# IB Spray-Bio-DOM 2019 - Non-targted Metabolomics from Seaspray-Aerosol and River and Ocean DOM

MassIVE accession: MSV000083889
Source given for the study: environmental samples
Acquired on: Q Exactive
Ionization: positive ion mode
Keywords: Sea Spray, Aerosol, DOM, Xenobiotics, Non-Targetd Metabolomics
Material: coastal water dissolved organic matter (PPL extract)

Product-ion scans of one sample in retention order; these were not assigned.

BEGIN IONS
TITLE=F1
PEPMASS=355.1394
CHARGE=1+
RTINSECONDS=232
337.1307 999
319.1202 672
309.1370 409
291.1243 785
273.1132 789
245.1175 617
231.1016 580
227.1076 396
217.1223 448
203.1069 574
END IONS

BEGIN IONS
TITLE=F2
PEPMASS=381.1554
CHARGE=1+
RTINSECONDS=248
363.1498 999
349.1403 447
345.1356 864
335.1124 416
317.1407 797
317.1055 413
299.1289 793
271.1340 486
257.1166 441
229.1222 442
END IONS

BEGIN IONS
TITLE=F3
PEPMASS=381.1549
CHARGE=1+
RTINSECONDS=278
381.1602 999
363.1460 910
345.1343 754
335.1512 470
317.1398 883
299.1286 775
275.1291 394
271.1333 557
257.1172 520
229.1228 441
END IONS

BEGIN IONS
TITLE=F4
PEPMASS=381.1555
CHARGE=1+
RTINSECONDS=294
381.1604 954
363.1435 999
349.1402 691
345.1346 827
335.1508 506
317.1394 861
299.1290 599
271.1340 513
257.1181 537
229.1225 562
END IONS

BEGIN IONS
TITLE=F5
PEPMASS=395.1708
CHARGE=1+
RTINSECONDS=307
395.1745 826
377.1628 999
359.1498 895
341.1386 450
331.1549 923
313.1442 761
299.1281 466
285.1490 613
271.1337 491
229.1228 510
END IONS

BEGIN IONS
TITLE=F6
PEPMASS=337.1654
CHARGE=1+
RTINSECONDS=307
337.1676 999
319.1559 935
319.1200 432
301.1444 672
291.1239 428
273.1494 733
255.1384 480
231.1383 422
217.1222 413
173.0962 400
END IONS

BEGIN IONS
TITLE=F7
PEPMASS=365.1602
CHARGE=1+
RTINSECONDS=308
365.1632 999
347.1507 982
333.1447 446
329.1391 606
319.1559 568
301.1445 878
287.1295 459
283.1338 468
255.1386 529
159.1165 440
END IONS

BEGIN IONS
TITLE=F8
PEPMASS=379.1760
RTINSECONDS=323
379.1788 980
361.1665 999
361.1289 551
343.1553 680
315.1603 712
315.1241 453
301.1444 450
297.1494 568
269.1541 452
255.1383 470
END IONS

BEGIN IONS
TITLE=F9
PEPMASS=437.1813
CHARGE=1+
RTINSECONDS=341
437.1842 830
419.1694 867
401.1557 577
373.1659 672
355.1548 723
313.1448 546
164.0708 531
155.1070 999
109.0651 609
89.0599 519
END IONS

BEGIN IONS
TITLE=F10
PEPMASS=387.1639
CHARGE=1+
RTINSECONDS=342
387.1602 999
369.1496 102
352.1448 66
203.1069 104
145.1016 70
133.1015 63
119.0860 70
109.0652 68
107.0856 81
93.0701 72
END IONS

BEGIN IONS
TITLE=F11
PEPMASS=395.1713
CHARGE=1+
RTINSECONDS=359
395.1666 729
377.1576 918
359.1498 651
349.1655 493
331.1551 667
313.1442 548
285.1494 567
271.1337 503
196.0976 796
164.0710 999
END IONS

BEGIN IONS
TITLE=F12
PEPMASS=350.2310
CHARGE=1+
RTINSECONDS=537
350.2332 999
333.2004 114
333.1692 127
315.1970 114
315.1599 93
312.3269 147
287.2019 132
269.1914 107
121.1014 133
95.0857 97
END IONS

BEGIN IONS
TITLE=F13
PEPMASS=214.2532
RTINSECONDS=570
214.2532 821
102.0010 999
END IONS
